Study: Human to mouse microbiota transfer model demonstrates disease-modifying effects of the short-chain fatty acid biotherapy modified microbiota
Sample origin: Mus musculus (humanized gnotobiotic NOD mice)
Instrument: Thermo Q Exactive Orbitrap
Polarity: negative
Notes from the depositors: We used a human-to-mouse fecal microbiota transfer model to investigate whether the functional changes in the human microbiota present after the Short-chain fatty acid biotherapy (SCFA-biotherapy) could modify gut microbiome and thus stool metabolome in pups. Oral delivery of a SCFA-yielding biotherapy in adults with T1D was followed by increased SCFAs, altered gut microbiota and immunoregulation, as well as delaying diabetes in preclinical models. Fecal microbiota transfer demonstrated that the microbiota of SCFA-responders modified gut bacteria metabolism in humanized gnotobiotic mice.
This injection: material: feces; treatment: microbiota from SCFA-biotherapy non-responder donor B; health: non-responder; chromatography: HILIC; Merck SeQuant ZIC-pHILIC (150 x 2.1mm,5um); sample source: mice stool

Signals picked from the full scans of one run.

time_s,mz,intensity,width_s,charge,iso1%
614,305.115,4.2e5,13,-,-
614,367.149,4.0e5,8,-,-
614,356.098,3.4e5,14,-,-
614,258.061,3.3e5,10,-,-
615,202.087,2.1e6,16,-,-
615,263.077,1.2e6,84,-,-
615,149.082,1.1e6,18,-,-
615,282.121,8.0e5,14,-,-
615,432.150,6.3e5,27,-,-
615,100.040,5.2e5,26,-,-
615,349.093,3.8e5,15,-,-
616,107.050,7.7e5,15,-,-
616,491.186,4.7e5,7,-,-
616,151.082,3.5e5,5,-,-
616,244.119,3.5e5,8,-,-
616,228.099,2.8e6,31,-,-
616,241.083,6.8e5,24,-,-
616,225.077,4.0e5,25,-,-
616,391.123,3.6e5,6,-,-
617,267.018,1.5e6,27,-,-
617,368.145,4.3e5,6,-,-
617,227.086,4.1e5,12,-,-
617,360.092,3.4e5,15,-,-
618,317.136,1.7e6,54,-,-
618,438.161,9.8e5,23,-,-
618,176.047,8.2e5,10,-,-
618,202.114,5.5e5,7,-,-
618,353.087,3.5e5,10,-,-
619,201.040,1.6e6,29,-,-
619,220.073,1.4e6,23,-,-
619,404.166,7.7e5,11,-,-
619,225.043,4.7e5,10,-,-
619,406.131,4.0e5,20,-,-
619,253.131,3.7e5,14,-,-
619,222.040,3.6e5,6,-,-
619,224.965,3.4e5,7,-,-
620,375.087,6.6e5,12,-,-
620,393.151,6.1e5,18,-,-
620,158.064,5.5e5,65,-,-
620,211.061,5.4e5,25,-,-
620,319.103,4.8e5,38,-,-
620,570.134,4.7e5,26,-,-
620,431.083,3.8e5,12,-,-
620,429.088,3.8e5,7,-,-
620,99.045,3.7e5,18,-,-
621,231.124,2.3e6,12,-,-
621,307.130,1.3e6,14,-,-
621,213.008,9.1e5,14,-,-
621,224.970,8.2e5,17,-,-
621,217.083,6.5e5,19,-,-
621,87.008,6.5e5,8,-,-
621,199.097,6.0e5,43,-,-
621,193.017,4.5e5,27,-,-
621,195.066,4.4e5,17,-,-
621,246.087,4.3e5,7,-,-
621,386.095,3.6e5,11,-,-
621,144.066,3.6e5,17,-,-
621,90.971,3.5e5,19,-,-
622,181.037,1.8e6,13,-,-
622,320.077,8.0e5,20,-,-
622,330.166,5.3e5,20,-,-
622,440.141,4.9e5,27,-,-
622,397.133,4.5e5,10,-,-
622,159.066,4.0e5,29,-,-
622,171.030,3.3e5,8,-,-
623,202.109,2.6e6,23,-,-
623,156.067,1.1e6,22,-,-
623,306.094,5.5e5,20,-,-
623,202.030,5.2e5,9,-,-
623,157.062,3.9e5,32,-,-
623,155.082,3.7e5,7,-,-
624,297.109,2.4e6,25,1,16
624,363.141,2.0e6,30,-,-
624,197.118,1.4e6,39,-,-
624,284.044,6.3e5,24,-,-
624,246.989,5.7e5,26,-,-
624,174.003,5.1e5,8,-,-
624,401.108,4.9e5,30,-,-
624,452.141,4.8e5,23,-,-
624,273.097,4.7e5,23,-,-
624,384.076,4.6e5,15,-,-
624,339.072,4.0e5,6,-,-
624,342.149,3.8e5,11,-,-
624,112.040,3.7e5,13,-,-
624,328.102,3.7e5,8,-,-
624,442.141,3.6e5,6,-,-
625,271.082,2.1e6,22,-,-
625,334.114,1.1e6,28,-,-
625,87.008,7.1e5,13,-,-
625,273.081,6.7e5,5,-,-
625,326.109,6.0e5,15,-,-
625,288.085,5.7e5,9,-,-
625,122.072,4.7e5,28,-,-
625,379.151,4.3e5,15,-,-
625,189.077,4.2e5,16,-,-
625,315.120,3.3e5,15,-,-
626,230.067,1.5e6,15,-,-
626,157.050,1.4e6,25,-,-
626,307.085,7.8e5,15,-,-
626,243.112,5.0e5,10,-,-
626,266.067,4.5e5,24,-,-
626,151.061,3.8e5,8,-,-
626,320.097,3.7e5,10,-,-
626,94.030,3.6e5,10,-,-
626,338.110,2.6e6,18,1,21
626,504.245,2.2e6,36,1,42
626,385.092,1.9e6,19,-,-
626,192.088,1.0e6,15,-,-
626,193.051,7.8e5,23,-,-
626,436.146,4.8e5,11,-,-
626,486.170,3.7e5,13,-,-
626,237.124,3.6e5,40,-,-
626,219.078,3.6e5,10,-,-
626,289.165,3.6e5,12,-,-
626,144.079,3.2e5,7,-,-
627,192.043,1.0e6,13,-,-
627,277.038,9.8e5,17,-,-
627,224.984,8.3e5,17,-,-
627,338.090,5.4e5,26,-,-
627,248.059,4.4e5,16,-,-
627,326.089,3.6e5,9,-,-
628,417.150,9.7e5,15,-,-
628,134.049,9.0e5,16,-,-
628,473.177,7.0e5,22,-,-
628,263.023,5.5e5,12,-,-
628,277.217,5.4e5,54,-,-
628,251.023,4.6e5,15,-,-
628,456.179,4.6e5,9,-,-
628,171.066,3.7e5,7,-,-
629,147.066,1.0e6,35,-,-
629,191.012,4.3e5,8,-,-
629,258.146,3.9e5,7,-,-
629,140.071,3.5e5,15,-,-
629,223.061,3.4e5,8,-,-
630,243.018,2.4e6,71,-,-
630,313.152,2.4e6,14,-,-
630,205.035,2.3e6,15,-,-
630,230.114,7.5e5,24,-,-
630,399.150,5.9e5,19,-,-
630,478.113,5.9e5,16,-,-
630,321.109,4.7e5,15,-,-
630,233.010,4.7e5,27,-,-
630,270.111,4.2e5,17,-,-
631,283.094,2.4e6,20,-,-
631,155.035,1.3e6,24,-,-
631,307.049,8.0e5,15,-,-
631,196.028,4.8e5,14,-,-
631,180.052,4.8e5,11,-,-
631,361.094,4.3e5,8,-,-
631,167.035,4.2e5,10,-,-
631,193.072,3.9e5,6,-,-
631,175.061,3.3e5,7,-,-
632,428.086,2.4e6,24,-,-
632,396.188,1.8e6,17,-,-
632,364.150,1.5e6,14,-,-
632,387.141,8.8e5,17,-,-
632,476.086,8.4e5,14,-,-
632,368.146,7.8e5,12,-,-
632,346.162,7.6e5,15,-,-
632,364.125,7.6e5,22,-,-
632,108.050,7.3e5,16,-,-
632,287.103,6.6e5,15,-,-
632,377.157,4.6e5,11,-,-
632,228.006,4.4e5,25,-,-
633,427.133,2.4e6,13,-,-
633,414.107,2.3e6,28,-,-
633,173.045,1.6e6,16,-,-
633,127.040,1.4e6,30,-,-
633,307.103,1.2e6,28,-,-
633,268.044,1.2e6,25,-,-
633,538.127,1.0e6,40,-,-
633,295.103,7.3e5,31,-,-
633,331.013,7.3e5,12,-,-
633,191.020,7.3e5,15,-,-
633,429.114,7.1e5,9,-,-
633,230.103,5.8e5,76,-,-
633,186.041,4.8e5,5,-,-
633,216.060,4.1e5,21,-,-
633,339.156,4.1e5,6,-,-
633,475.157,3.9e5,12,-,-
634,94.980,2.1e6,188,-,-
634,526.177,1.6e6,17,-,-
634,286.054,1.6e6,27,-,-
634,237.090,1.5e6,15,-,-
634,342.131,1.1e6,13,-,-
634,180.044,9.9e5,13,-,-
634,481.202,8.5e5,13,-,-
634,87.009,7.7e5,9,-,-
634,508.165,7.4e5,23,-,-
634,430.135,4.9e5,18,-,-
634,151.026,4.5e5,12,-,-
634,141.056,4.3e5,21,-,-
634,346.115,4.1e5,42,-,-
634,382.171,3.5e5,6,-,-
634,112.040,3.4e5,8,-,-
635,455.178,1.5e6,13,-,-
635,265.068,8.9e5,15,-,-
635,434.130,7.3e5,11,-,-
635,333.028,6.2e5,22,-,-
635,225.043,5.8e5,12,-,-
635,158.082,5.4e5,26,-,-
635,211.062,5.3e5,8,-,-
635,227.104,4.1e5,7,-,-
635,122.025,4.0e5,14,-,-
636,268.059,2.9e6,15,-,-
636,202.098,2.6e6,15,-,-
636,407.130,2.3e6,10,-,-
636,370.059,2.1e6,15,-,-
636,202.112,1.3e6,3,-,-
636,264.046,1.1e6,25,-,-
636,248.017,8.0e5,7,-,-
636,123.902,8.0e5,294,-,-
636,279.098,6.8e5,22,-,-
636,300.107,6.7e5,14,-,-
636,509.198,6.6e5,16,-,-
636,490.155,6.2e5,23,-,-
636,354.118,4.3e5,12,-,-
636,267.097,3.4e5,13,-,-
636,444.186,1.1e6,28,-,-
636,227.040,9.6e5,13,-,-
636,317.087,6.9e5,17,-,-
636,480.171,6.7e5,34,-,-
636,154.062,6.5e5,21,-,-
636,527.180,6.2e5,23,-,-
636,371.219,6.1e5,6,-,-
636,345.080,5.3e5,17,-,-
636,318.119,5.1e5,22,-,-
636,255.099,4.5e5,9,-,-
636,150.056,4.1e5,15,-,-
637,376.161,7.5e5,25,-,-
637,329.135,6.2e5,29,-,-
637,172.025,5.5e5,9,-,-
637,351.155,5.4e5,30,-,-
637,365.155,4.6e5,15,-,-
637,229.108,4.1e5,19,-,-
637,340.102,3.5e5,8,-,-
638,366.139,1.0e6,14,-,-
638,403.124,9.7e5,22,-,-
638,394.136,5.1e5,6,-,-
638,413.163,4.9e5,5,-,-
638,201.051,4.8e5,10,-,-
638,313.104,4.8e5,5,-,-
639,167.002,2.7e6,13,-,-
639,173.093,1.5e6,20,-,-
639,248.113,1.2e6,23,-,-
639,121.058,1.0e6,5,-,-
639,142.051,9.1e5,15,-,-
639,221.012,8.6e5,15,-,-
639,171.030,4.1e5,10,-,-
640,306.119,1.6e6,28,-,-
640,595.129,1.4e6,23,-,-
640,339.072,9.5e5,19,-,-
640,423.162,7.8e5,12,-,-
640,120.552,7.6e5,15,-,-
640,125.900,6.3e5,201,-,-
640,490.202,6.3e5,9,-,-
640,162.049,6.0e5,34,-,-
641,288.109,2.0e6,35,-,-
641,297.061,1.8e6,18,-,-
641,115.040,8.5e5,28,-,-
641,431.106,7.8e5,6,-,-
641,267.018,6.0e5,10,-,-
642,303.072,1.4e6,29,-,-
642,149.045,1.3e6,20,-,-
642,162.077,8.0e5,24,-,-
642,206.102,7.3e5,19,-,-
642,239.023,5.9e5,14,-,-
642,136.040,3.7e5,8,-,-
643,341.147,3.0e6,14,1,16
643,187.072,1.6e6,30,-,-
643,432.150,5.8e5,11,-,-
643,579.146,5.4e5,15,-,-
643,96.970,4.2e5,23,-,-
643,173.082,3.6e5,5,-,-
644,215.082,1.6e6,15,-,-
644,238.072,8.8e5,17,-,-
644,229.082,5.9e5,19,-,-
645,268.561,1.2e6,11,-,-
645,200.056,1.1e6,22,-,-
645,261.088,1.1e6,16,-,-
645,259.046,1.0e6,18,-,-
645,220.083,9.2e5,25,-,-
645,368.098,8.8e5,14,-,-
645,258.061,7.4e5,25,-,-
645,448.161,7.3e5,8,-,-
645,330.167,5.8e5,18,-,-
645,303.120,5.4e5,10,-,-
645,328.151,4.3e5,15,-,-
646,365.134,2.2e6,23,-,-
646,231.040,7.6e5,13,-,-
646,301.184,6.1e5,9,-,-
646,142.543,5.9e5,13,-,-
646,224.093,5.8e5,22,-,-
646,184.098,5.6e5,13,-,-
646,360.129,4.9e5,10,-,-
646,94.030,4.4e5,20,-,-
646,274.093,2.9e6,26,-,-
646,206.019,2.8e6,11,-,-
646,289.141,8.5e5,20,-,-
646,134.061,8.3e5,16,-,-
646,316.151,7.4e5,49,-,-
646,377.156,7.0e5,17,-,-
646,217.035,7.0e5,14,-,-
646,151.082,6.4e5,5,-,-
646,117.019,6.2e5,45,-,-
646,225.077,5.2e5,17,-,-
646,247.045,4.6e5,12,-,-
646,130.082,4.4e5,6,-,-
646,166.061,3.5e5,8,-,-
647,268.020,1.5e6,15,-,-
647,187.061,1.5e6,34,-,-
647,438.103,1.4e6,12,-,-
647,159.084,4.9e5,18,-,-
647,373.172,4.3e5,15,-,-
647,87.045,4.3e5,30,-,-
647,92.065,4.0e5,41,-,-
648,111.020,2.5e6,15,-,-
648,188.035,2.5e6,11,-,-
648,242.022,2.2e6,15,-,-
648,147.031,1.9e6,28,-,-
648,362.062,1.4e6,11,-,-
648,432.059,1.3e6,14,-,-
648,256.082,1.1e6,53,-,-
648,363.129,1.1e6,17,-,-
648,244.019,1.1e6,11,-,-
648,194.057,7.9e5,19,-,-
648,246.052,7.5e5,15,-,-
648,106.981,6.7e5,23,-,-
648,436.083,6.2e5,6,-,-
649,370.113,1.2e6,16,-,-
649,118.030,1.0e6,8,-,-
649,463.087,9.1e5,17,-,-
649,277.217,6.3e5,18,-,-
649,170.046,6.2e5,44,-,-
649,121.029,5.6e5,22,-,-
649,169.018,5.2e5,12,-,-
649,328.102,4.8e5,9,-,-
650,474.126,2.7e6,11,1,36
650,206.008,2.7e6,11,-,-
650,282.029,2.4e6,15,-,-
650,169.050,1.4e6,18,-,-
650,293.114,8.1e5,20,-,-
650,285.061,7.2e5,28,-,-
650,144.045,6.6e5,15,-,-
651,434.075,2.9e6,13,-,-
651,435.080,2.4e6,11,-,-
651,307.065,1.9e6,10,-,-
651,496.108,1.5e6,12,-,-
651,248.077,1.4e6,20,-,-
651,192.005,9.5e5,16,-,-
651,162.063,6.4e5,12,-,-
651,96.959,4.5e5,11,-,-
651,239.056,4.2e5,47,-,-
651,123.045,4.0e5,26,-,-
652,269.043,2.1e6,15,-,-
652,227.046,1.7e6,25,-,-
652,153.029,1.4e6,10,-,-
652,535.153,1.4e6,11,-,-
652,308.080,8.3e5,12,-,-
652,428.119,7.4e5,15,-,-
652,283.264,7.3e5,9,-,-
652,192.998,6.9e5,15,-,-
652,433.088,5.9e5,10,-,-
652,194.093,3.7e5,16,-,-
653,289.055,2.5e6,15,-,-
653,351.055,2.1e6,15,-,-
653,322.093,7.2e5,13,-,-
653,300.138,4.8e5,13,-,-
653,256.236,4.3e5,12,-,-
653,122.024,3.7e5,7,-,-
654,272.125,2.5e6,19,-,-
654,146.046,1.7e6,25,-,-
654,128.072,8.6e5,18,-,-
654,251.056,3.8e5,5,-,-
654,279.072,3.6e5,15,-,-
655,131.035,1.5e6,14,-,-
655,93.045,7.3e5,29,-,-
655,329.048,6.6e5,17,-,-
655,165.066,5.3e5,12,-,-
655,381.166,4.2e5,9,-,-
655,227.054,1.5e6,17,-,-
655,270.070,1.3e6,20,-,-
655,108.050,8.7e5,11,-,-
655,250.039,7.7e5,20,-,-
655,115.004,6.8e5,33,-,-
655,365.099,6.5e5,14,-,-
655,271.094,6.4e5,14,-,-
655,298.105,6.1e5,25,-,-
655,111.045,5.4e5,14,-,-
655,376.161,4.4e5,18,-,-
656,305.125,3.1e6,16,-,-
656,261.062,9.4e5,40,-,-
656,311.076,4.8e5,56,-,-
656,215.103,4.7e5,26,-,-
656,339.132,4.1e5,15,-,-
656,334.103,3.8e5,4,-,-
656,199.061,3.8e5,26,-,-
656,193.050,3.3e5,9,-,-
656,232.028,3.1e5,7,-,-
657,299.136,2.1e6,17,-,-
